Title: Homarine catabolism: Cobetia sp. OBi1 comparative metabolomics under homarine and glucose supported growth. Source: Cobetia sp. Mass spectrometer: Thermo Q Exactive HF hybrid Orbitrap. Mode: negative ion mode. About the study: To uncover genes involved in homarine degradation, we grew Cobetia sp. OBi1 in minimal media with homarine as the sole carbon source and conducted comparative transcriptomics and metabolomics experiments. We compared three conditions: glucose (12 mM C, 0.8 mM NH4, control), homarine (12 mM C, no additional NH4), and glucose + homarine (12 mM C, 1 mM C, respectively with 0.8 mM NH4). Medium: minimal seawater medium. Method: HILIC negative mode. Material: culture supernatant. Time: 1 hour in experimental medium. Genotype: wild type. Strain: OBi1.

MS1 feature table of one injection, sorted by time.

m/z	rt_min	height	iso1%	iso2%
117.020	20.84	1.3e5	-	-
185.083	20.84	1.1e5	-	-
207.089	20.84	9.6e4	-	-
200.058	20.84	9.4e4	-	-
162.078	20.84	8.9e4	-	-
196.063	20.84	8.3e4	-	-
229.084	20.84	7.4e4	-	-
230.105	20.84	7.3e4	-	-
141.030	20.84	7.0e4	-	-
163.051	20.84	5.4e4	-	-
147.031	20.87	9.3e4	-	-
132.020	20.87	8.7e4	-	-
176.083	20.87	8.4e4	-	-
158.072	20.87	8.1e4	-	-
95.060	20.87	8.1e4	-	-
203.057	20.87	7.7e4	-	-
139.062	20.87	7.7e4	-	-
218.068	20.87	7.1e4	-	-
214.934	20.87	6.4e4	-	-
190.062	20.87	6.1e4	-	-
238.889	20.87	5.0e4	-	-
155.046	20.89	7.0e4	-	-
156.041	20.90	9.2e4	-	-
217.073	20.90	8.0e4	-	-
149.035	20.90	6.4e4	-	-
255.100	20.90	6.4e4	-	-
137.054	20.90	6.2e4	-	-
123.961	20.90	5.2e4	-	-
61.008	20.92	8.6e4	-	-
406.903	20.95	8.0e4	-	-
172.051	20.95	5.8e4	-	-
121.029	20.97	2.0e5	-	-
227.117	20.97	1.0e5	-	-
117.045	20.97	5.6e4	-	-
168.961	20.98	6.7e4	-	-
124.008	20.98	5.3e4	-	-
196.935	21.00	8.8e4	-	-
238.095	21.00	8.3e4	-	-
157.011	21.01	1.5e5	-	-
311.169	21.01	1.0e5	-	-
346.878	21.01	9.5e4	-	-
93.019	21.01	7.0e4	-	-
228.051	21.01	5.6e4	-	-
117.055	21.01	5.1e4	-	-
61.017	21.03	9.3e4	-	-
154.959	21.03	7.5e4	-	-
75.993	21.04	9.5e4	-	-
61.036	21.06	8.6e4	-	-
129.055	21.07	1.5e5	-	-
99.055	21.07	7.8e4	-	-
102.055	21.09	1.1e5	-	-
127.014	21.09	9.1e4	-	-
157.086	21.09	5.9e4	-	-
61.009	21.11	8.7e4	-	-
172.976	21.11	7.2e4	-	-
95.060	21.11	6.0e4	-	-
293.176	21.11	5.5e4	-	-
87.044	21.12	2.1e5	-	-
227.116	21.12	1.1e5	-	-
126.019	21.12	6.0e4	-	-
143.107	21.14	2.0e5	-	-
82.960	21.14	9.6e4	-	-
112.003	21.14	7.1e4	-	-
108.044	21.14	6.1e4	-	-
224.039	21.15	5.9e4	-	-
164.939	21.17	7.8e4	-	-
194.057	21.17	6.1e4	-	-
162.078	21.18	1.2e5	-	-
116.034	21.18	9.6e4	-	-
147.056	21.18	8.9e4	-	-
136.014	21.18	8.8e4	-	-
238.949	21.18	8.5e4	-	-
79.029	21.18	6.9e4	-	-
97.003	21.18	6.5e4	-	-
215.094	21.18	6.3e4	-	-
93.045	21.18	6.1e4	-	-
200.094	21.20	1.3e5	-	-
226.074	21.20	8.7e4	-	-
88.039	21.22	5.8e4	-	-
137.046	21.23	1.3e5	-	-
169.051	21.23	1.2e5	-	-
143.036	21.23	1.1e5	-	-
242.105	21.23	1.0e5	-	-
241.085	21.23	9.6e4	-	-
199.062	21.23	9.6e4	-	-
167.057	21.23	8.9e4	-	-
199.074	21.23	8.6e4	-	-
240.089	21.23	8.0e4	-	-
115.050	21.23	7.9e4	-	-
155.046	21.23	7.8e4	-	-
135.039	21.23	7.7e4	-	-
123.039	21.23	5.3e4	-	-
211.278	21.25	1.1e5	-	-
206.163	21.25	7.3e4	-	-
155.036	21.25	5.9e4	-	-
127.039	21.25	5.8e4	-	-
157.011	21.26	1.8e5	-	-
117.045	21.26	7.6e4	-	-
172.976	21.26	7.6e4	-	-
159.011	21.26	6.8e4	-	-
